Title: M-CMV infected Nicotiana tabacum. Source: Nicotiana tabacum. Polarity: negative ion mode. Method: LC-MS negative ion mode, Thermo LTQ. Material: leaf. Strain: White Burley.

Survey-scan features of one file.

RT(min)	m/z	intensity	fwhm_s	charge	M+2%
2.95	468.0	2.7e4	2	1	-
2.95	269.1	1.7e4	2	1	8
2.95	469.9	1.0e4	2	1	5
2.96	702.2	2.8e4	2	1	-
2.99	681.0	1.6e4	2	1	11
3.01	220.1	7.3e3	3	1	-
3.04	255.1	1.5e4	3	-	-
3.04	215.1	7.3e3	2	1	-
3.05	403.3	5.7e3	4	1	-
3.08	686.3	7.5e3	2	1	9
3.09	385.2	8.2e3	2	1	-
3.09	702.3	6.0e3	2	1	15
3.14	387.1	6.3e3	2	1	-
3.17	242.1	4.2e5	2	1	-
3.17	244.0	3.8e5	2	1	1
3.17	486.8	6.3e4	2	1	-
3.17	488.8	3.6e4	2	1	3
3.17	486.2	2.5e4	2	-	-
3.17	509.0	8.8e3	2	1	-
3.17	716.3	8.4e3	3	1	9
3.17	328.1	6.6e3	3	1	19
3.17	326.0	5.9e3	2	-	-
3.19	226.1	1.7e4	2	1	-
3.19	228.1	5.7e3	2	-	-
3.21	229.1	6.3e3	3	1	-
3.23	698.3	9.9e3	2	1	12
3.26	535.1	1.1e4	4	1	-
3.28	381.2	6.1e3	3	1	10
3.31	417.3	7.5e3	3	1	-
3.36	417.2	2.6e4	2	1	8
3.44	449.2	1.6e4	2	1	11
3.51	484.2	2.0e4	2	1	-
3.51	486.2	6.7e3	2	1	11
3.54	299.3	1.4e4	2	1	-
3.58	431.3	1.5e4	3	1	-
3.60	299.2	5.8e3	3	1	19
3.64	431.3	4.4e4	2	1	4
3.65	821.3	6.8e4	2	1	12
3.70	481.3	1.5e4	3	1	-
3.76	587.4	5.9e3	2	1	11
3.77	516.9	1.1e4	2	-	-
3.78	607.2	7.5e3	2	1	12
3.79	517.4	9.0e3	2	1	9
3.80	325.2	2.1e4	2	1	9
3.81	835.4	7.1e4	2	1	14
3.89	805.4	1.6e4	2	1	14
3.93	481.2	1.5e4	6	1	7
3.94	413.1	6.6e3	2	1	15
3.95	357.2	1.0e4	2	1	14
3.95	601.4	6.9e3	1	1	12
4.07	242.2	3.2e4	2	1	-
4.10	112.0	4.4e4	278	-	-
4.15	158.2	1.6e6	2	1	1
4.15	157.3	2.8e5	2	-	-
4.15	204.1	6.0e3	3	-	-
4.15	156.5	5.1e4	2	-	-
4.15	805.4	1.5e4	2	1	15
4.16	327.2	5.3e5	2	1	3
4.16	655.0	2.2e4	1	1	5
4.16	349.2	9.2e3	2	1	8
4.16	410.9	7.1e3	3	1	19
4.16	677.3	6.8e3	3	1	-
4.16	363.0	6.0e3	2	1	-
4.19	334.1	1.1e4	2	-	-
4.21	203.1	7.1e3	2	-	-
4.21	321.2	5.7e3	3	-	-
4.23	333.3	9.4e3	2	-	-
4.25	403.2	5.7e3	2	1	-
4.28	329.3	1.5e4	2	1	-
4.35	471.0	6.4e3	2	1	-
4.39	329.3	3.8e5	2	1	3
4.39	659.0	1.7e4	1	1	-
4.39	351.3	9.0e3	3	1	-
4.41	803.3	3.1e4	2	1	14
4.43	327.2	6.3e3	2	-	-
4.45	329.3	5.4e4	2	1	-
4.45	353.3	6.2e3	2	1	-
4.47	144.9	1.6e4	132	-	-
4.51	83.0	6.8e3	115	-	-
4.52	311.3	5.9e3	2	1	-
4.55	329.3	1.1e4	2	-	-
4.55	349.2	5.6e3	2	1	-
4.66	309.2	1.4e4	2	1	-
4.69	157.1	1.7e4	2	-	-
4.73	715.1	7.8e3	2	1	12
4.74	293.1	2.5e5	2	1	3
4.74	586.9	1.6e4	1	1	-
4.74	377.0	1.4e4	2	1	6
4.74	329.2	9.6e3	2	-	-
4.83	508.1	9.4e3	2	1	-
4.83	311.2	9.1e3	2	1	-
4.83	447.2	7.7e3	2	1	-
4.87	287.3	9.7e3	2	1	-
4.88	483.0	1.1e4	2	1	-
4.88	310.4	5.8e3	2	-	-
4.90	315.3	1.0e4	2	1	-
4.91	93.0	2.2e4	279	-	-
4.92	309.3	2.7e4	2	-	-
4.92	307.3	5.8e3	2	1	-
4.95	287.3	6.1e3	2	1	-
4.95	291.3	5.7e3	3	-	-
4.96	265.2	8.7e3	2	1	8
4.97	189.2	7.1e4	3	-	-
4.98	190.3	3.8e5	2	1	2
4.98	188.4	1.4e4	2	-	-
4.99	291.2	3.0e4	2	1	-
4.99	226.2	7.6e3	2	-	-
5.00	171.2	9.0e3	2	-	-
5.01	309.3	1.7e4	3	1	-
5.04	311.4	3.0e4	3	1	-
5.04	491.5	9.1e3	2	1	-
5.04	292.2	8.1e3	2	-	-
5.04	337.2	7.7e3	3	1	-
5.04	385.0	5.8e3	2	1	-
5.05	277.2	1.1e4	2	-	-
5.06	299.0	6.8e3	2	1	-
5.06	430.1	6.6e3	2	-	-
5.08	447.2	3.1e4	2	1	12
5.09	267.3	9.2e3	2	1	-
5.09	483.2	7.1e3	2	1	27
5.10	335.3	6.5e3	2	-	-
5.10	437.4	6.4e3	2	1	-
5.10	365.3	6.2e3	2	1	-
5.11	309.3	1.3e4	5	-	-
5.11	269.3	1.2e4	3	-	-
5.11	875.4	6.3e3	2	-	-
5.12	293.3	1.4e5	1	1	3
5.12	291.3	7.2e4	2	1	-
5.13	315.4	5.0e4	2	1	-
5.13	313.3	2.6e4	6	1	-
5.13	277.3	1.6e4	2	1	-
5.16	607.1	3.1e4	2	1	9
5.18	315.4	7.0e4	2	1	8
5.19	263.2	1.1e4	3	-	-
5.20	295.3	1.1e5	2	-	-
5.20	293.3	5.5e4	2	1	-
5.20	321.3	2.9e4	2	1	-
5.20	635.2	6.6e3	2	1	-
5.21	456.7	4.9e4	2	1	-
5.21	413.0	2.2e4	3	1	-
5.21	311.4	1.6e4	5	-	-
5.21	343.4	1.3e4	2	-	-
5.21	412.4	6.5e3	2	-	-
5.22	579.1	9.4e3	2	1	-
5.22	775.6	5.7e3	2	-	-
5.22	691.4	5.6e3	2	1	22
5.22	633.2	1.3e4	3	1	-
5.22	341.4	1.0e4	2	1	-
5.22	649.2	7.4e3	2	1	21
5.22	709.6	5.6e3	3	-	-
5.22	711.6	5.6e3	3	-	-
5.23	222.4	9.6e3	2	-	-
5.23	318.6	6.6e3	12	-	-
5.23	596.5	6.3e3	2	-	-
5.24	621.1	1.9e5	2	1	7
5.24	199.2	6.3e4	2	1	-
5.24	593.2	8.9e3	2	-	-
5.25	315.4	3.4e4	2	1	-
5.25	551.2	7.9e3	2	-	-
5.26	295.4	2.2e5	3	1	-
5.27	297.4	1.8e5	3	1	-
5.27	277.3	4.2e4	2	1	-
5.27	385.2	2.5e4	1	1	-
5.28	249.3	1.1e4	2	-	-
5.29	593.1	1.6e4	2	1	-
5.29	928.9	1.3e4	1	1	22
5.29	579.2	1.1e4	2	1	13
5.29	307.3	9.0e3	2	1	-
5.29	349.2	6.1e3	2	-	-
5.29	711.6	5.7e3	2	-	-
5.29	265.2	1.8e5	2	1	7
5.29	327.0	2.6e4	2	-	-
5.29	663.1	1.9e4	2	1	16
5.29	359.0	1.6e4	2	-	-
5.30	901.1	1.3e4	2	1	-
5.30	627.6	9.8e3	2	1	-
5.30	932.9	8.1e3	1	1	29
5.30	250.5	6.0e3	4	-	-
5.31	634.5	1.7e4	4	-	-
5.31	321.3	1.6e4	2	1	-
5.31	238.4	1.5e4	1	-	-
5.31	635.1	2.9e5	2	1	7
5.31	551.2	1.2e4	2	-	-
5.32	213.3	8.5e5	2	1	1
5.33	293.3	1.3e4	2	-	-
5.33	271.4	8.0e3	2	-	-
5.34	299.4	7.0e4	2	1	-
5.34	539.5	7.0e3	3	-	-
5.34	541.5	6.7e3	3	1	23
5.34	297.4	1.1e5	2	1	-
5.34	593.4	2.8e4	3	1	-
5.34	592.8	9.3e3	1	-	-
5.35	311.4	1.8e5	2	1	8
5.35	372.9	4.7e4	2	1	12
5.35	309.4	3.4e4	2	-	-
5.35	613.5	9.0e3	2	1	-
5.35	395.1	6.2e3	2	-	-
5.35	432.4	5.9e3	4	-	-
5.36	677.1	3.0e4	2	1	10
5.36	577.5	1.7e4	3	1	-
5.36	627.6	1.4e4	2	1	19
5.37	269.3	2.8e4	2	1	-
5.37	685.6	9.5e3	2	1	-
5.37	320.4	9.3e3	3	-	-
5.37	518.5	7.5e3	3	-	-
5.37	235.2	6.9e3	3	-	-
5.37	421.4	6.1e3	2	-	-
5.37	641.6	4.2e4	2	1	14
5.37	431.4	2.7e4	3	-	-
5.37	321.3	8.3e3	2	-	-
5.37	841.7	7.7e3	9	1	-
5.38	254.4	3.7e6	2	1	2
5.38	253.7	1.2e6	2	-	-
5.38	252.7	1.7e5	2	-	-
5.38	509.5	1.1e5	2	-	-
5.38	913.4	7.3e4	14	1	-
5.38	508.5	5.7e4	1	-	-
5.38	507.5	2.4e4	2	-	-
5.38	353.3	2.1e4	2	1	-
5.38	251.7	2.0e4	2	-	-
5.38	300.4	1.2e4	2	-	-
5.38	709.6	1.1e4	4	-	-
5.39	655.6	9.1e4	2	1	14
5.39	505.4	5.7e4	2	1	-
5.39	833.7	2.5e4	9	1	-
5.39	699.6	1.0e4	3	1	-
5.39	727.6	6.0e3	4	1	-
5.39	227.3	1.2e5	2	1	2
5.39	653.5	1.5e4	2	1	-
5.40	277.3	2.2e5	2	1	-
5.40	397.3	1.5e4	2	-	-
5.40	725.7	6.5e3	3	-	-
5.41	669.6	1.2e5	3	1	10
5.41	295.4	2.8e4	2	1	-
5.41	334.5	2.4e4	3	-	-
5.41	635.1	1.1e4	2	-	-
5.41	723.7	6.7e3	2	1	-
5.41	325.4	2.7e5	2	1	10
5.41	386.9	4.8e4	2	1	10
5.41	831.6	4.4e4	9	1	-
5.41	595.5	2.0e4	2	1	-
5.41	886.8	1.1e4	4	-	-
5.41	667.6	1.0e4	2	-	-
5.41	441.5	8.7e3	2	-	-
5.41	520.4	7.6e3	2	-	-
5.41	409.2	7.2e3	2	-	-
5.41	641.0	6.7e3	2	-	-
5.42	221.2	1.1e4	2	-	-
5.42	753.4	7.7e3	9	-	-
5.42	941.5	7.5e3	15	1	-
5.42	759.0	6.5e3	2	-	-
5.42	726.8	5.7e3	4	-	-
5.42	541.5	5.6e3	3	-	-
5.43	433.4	5.8e4	3	1	-
5.43	293.3	4.6e4	2	1	-
5.43	683.6	2.5e4	3	1	-
5.43	681.6	2.3e4	2	1	-
5.43	663.2	6.7e3	2	-	-
5.43	476.5	6.5e3	1	-	-
5.43	379.5	6.4e3	3	-	-
5.44	301.3	7.3e4	2	1	-
5.44	244.3	7.1e3	3	-	-
5.44	328.7	5.6e3	5	-	-
5.45	271.4	4.7e4	2	1	-
5.45	695.6	4.0e4	2	1	-
5.45	819.7	2.3e4	9	1	-
5.45	653.6	1.8e4	2	1	-
5.45	270.5	1.3e4	2	-	-
5.45	269.4	1.2e4	6	-	-
5.45	910.5	9.1e3	7	-	-
5.45	321.4	8.9e3	3	-	-
5.45	860.8	5.8e3	10	-	-
5.46	507.4	3.6e4	2	1	-
5.46	485.4	2.5e4	2	1	-
5.46	697.6	2.1e4	2	-	-
5.46	776.4	1.0e4	10	-	-
5.46	157.2	9.5e3	4	-	-
5.46	957.4	6.5e3	7	1	-
5.47	935.4	2.2e5	7	1	-
5.47	924.6	5.7e4	12	-	-
5.47	297.4	2.4e4	2	1	-
5.47	555.6	1.7e4	3	1	-
5.47	242.3	1.7e4	3	1	-
5.47	632.8	5.7e3	20	-	-
5.47	481.4	1.2e5	2	1	-
5.47	241.3	4.0e4	2	-	-
5.47	447.5	2.0e4	4	-	-
5.47	951.5	1.0e4	6	-	-
5.48	279.3	1.7e5	2	1	-
5.48	401.0	1.5e4	5	1	-
5.48	394.4	1.3e4	2	-	-
5.48	550.7	7.4e3	7	1	-
5.48	400.5	6.1e3	5	-	-
5.49	483.4	1.1e5	2	1	-
5.49	339.3	9.5e4	2	1	8
5.49	925.6	2.9e4	20	-	-
5.49	613.5	9.3e3	2	-	-
5.49	337.5	1.6e4	2	-	-
5.49	495.4	6.2e3	2	-	-
5.50	471.5	1.5e4	2	1	-
5.50	669.6	1.3e4	2	-	-
5.50	367.5	6.7e3	5	-	-
5.50	291.4	6.7e3	3	-	-
5.50	711.8	6.6e3	5	-	-
5.51	675.4	1.1e5	2	1	10
5.51	923.6	6.7e4	20	-	-
5.51	751.4	3.0e4	10	1	-
5.51	775.4	2.3e4	9	-	-
5.51	571.5	1.6e4	3	-	-
5.51	926.6	1.1e4	9	-	-
5.51	909.4	9.7e3	9	-	-
5.51	371.3	6.3e3	4	-	-
5.52	712.6	7.0e4	6	1	14
5.52	483.4	9.1e4	2	-	-
5.52	205.3	3.4e4	2	1	-
5.52	461.5	3.1e4	3	1	-
5.52	683.6	2.3e4	2	1	-
5.52	409.4	2.3e4	2	1	-
5.52	267.4	8.9e3	3	1	-
5.53	286.6	2.1e5	2	1	-
5.53	332.5	5.3e4	52	1	-
5.53	489.4	2.8e4	2	-	-
5.53	381.4	1.4e4	2	1	-
5.53	373.2	1.3e4	8	-	-
5.53	750.7	1.3e4	5	-	-
5.53	748.7	1.0e4	7	-	-
5.53	460.7	8.4e3	4	-	-
5.53	773.0	8.0e3	2	-	-
5.53	763.7	8.0e3	2	1	-
5.53	909.6	7.3e3	5	-	-
5.53	857.7	6.9e3	9	-	-
5.54	305.2	1.8e5	2	1	3
5.54	285.5	3.6e4	2	-	-
5.54	888.3	1.7e4	19	-	-
5.54	284.6	1.2e4	2	-	-
5.54	740.7	6.3e3	10	-	-
5.54	697.6	3.1e4	2	1	14
5.54	774.8	1.1e4	2	-	-
5.55	255.3	1.3e6	2	1	2
5.55	675.3	1.1e5	2	1	8
5.55	396.4	1.3e4	2	-	-
5.55	510.7	1.3e4	3	-	-
5.55	741.7	7.0e3	3	-	-
5.55	397.3	6.3e3	3	-	-
5.55	918.5	6.3e3	2	1	-
5.55	435.5	6.2e3	4	-	-
5.56	473.4	4.0e5	2	1	5
5.56	534.8	4.9e4	1	-	-
5.56	509.5	1.7e4	2	-	-
5.56	592.0	9.4e3	2	1	-
5.56	301.2	1.2e4	2	1	-
5.57	923.0	2.4e4	3	-	-
5.57	401.2	9.0e3	3	-	-
5.57	830.2	8.3e3	5	-	-
5.57	495.4	7.7e3	3	1	-
5.58	791.7	1.7e4	10	1	-
5.58	423.4	1.5e4	2	1	-
5.58	749.6	1.1e4	11	-	-
5.58	281.3	4.4e5	2	1	-
5.58	743.6	3.8e4	5	1	-
5.58	476.5	2.0e4	2	1	10
5.58	685.6	1.8e4	6	1	-
5.58	254.7	1.6e4	9	-	-
5.58	299.4	1.3e4	2	-	-
5.59	513.3	5.7e4	2	1	-
5.59	915.5	2.7e4	11	-	-
5.59	562.9	6.7e3	2	-	-
5.60	886.8	1.8e4	3	-	-
5.60	313.4	5.8e3	2	-	-
5.61	437.4	2.0e4	2	1	-
5.61	592.1	9.4e3	3	-	-
5.62	745.7	2.0e4	6	1	21
5.62	829.8	1.3e4	6	1	-
5.62	953.5	1.1e4	10	-	-
5.63	302.6	2.8e4	2	1	-
5.63	677.4	1.9e4	2	1	21
5.63	916.5	1.4e4	11	1	-
5.63	727.7	7.0e3	3	1	-
5.63	372.8	6.4e3	3	-	-
5.63	588.6	5.7e3	1	1	-
5.63	471.5	1.3e4	2	1	-
5.64	476.5	2.8e4	2	1	-
5.65	513.3	5.4e4	6	1	-
5.65	269.4	4.6e4	2	1	4
5.65	349.3	1.6e4	3	1	-
5.65	339.5	1.5e4	3	1	-
5.65	348.5	1.0e4	6	-	-
5.65	463.5	6.0e3	3	1	-
5.65	952.8	5.9e3	7	-	-
5.65	331.4	2.2e5	50	-	-
5.65	485.5	5.3e4	2	1	6
5.65	645.8	1.6e4	20	-	-
5.65	861.3	1.4e4	13	1	-
5.65	529.6	7.1e3	2	1	-
5.65	847.4	6.0e3	12	-	-
5.66	219.3	8.3e4	3	1	2
5.66	336.5	7.8e4	4	1	4
5.66	412.0	2.8e4	4	1	-
5.66	398.1	1.2e4	4	1	-
5.66	295.5	7.9e3	6	1	-
